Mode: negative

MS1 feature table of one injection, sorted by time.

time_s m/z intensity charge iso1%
27 460.168 8.3e6 - -
27 202.083 7.2e6 - -
28 179.056 1.1e9 1 8
28 387.115 8.0e7 1 16
28 145.061 7.5e7 1 6
28 377.087 3.2e7 1 13
28 439.088 3.1e7 1 13
28 521.173 3.0e7 1 20
28 308.100 2.3e7 1 12
28 341.110 2.3e7 1 17
28 488.163 1.9e7 1 24
28 404.105 1.6e7 1 14
28 94.980 1.5e7 - -
28 246.110 1.4e7 1 11
28 359.120 9.8e6 1 17
28 228.099 8.4e6 - -
28 474.147 7.7e6 - -
28 537.169 7.4e6 1 17
28 131.034 7.1e6 - -
28 171.006 5.9e7 1 4
28 233.078 3.3e7 1 9
28 219.099 2.2e7 1 10
28 260.090 2.1e7 1 11
28 303.132 1.9e7 - -
28 203.067 1.7e7 1 9
28 78.958 1.6e7 - -
28 190.072 1.5e7 - -
28 159.077 1.1e7 - -
28 199.969 9.7e6 - -
28 259.105 7.7e6 - -
28 182.057 7.7e6 - -
28 101.024 7.6e6 - -
28 513.124 7.3e6 1 24
28 201.088 7.3e6 - -
29 194.997 8.9e7 1 6
29 105.019 7.1e7 1 4
29 225.008 2.9e7 - -
29 227.115 2.2e7 1 7
29 217.083 2.2e7 1 8
29 177.040 1.9e7 1 7
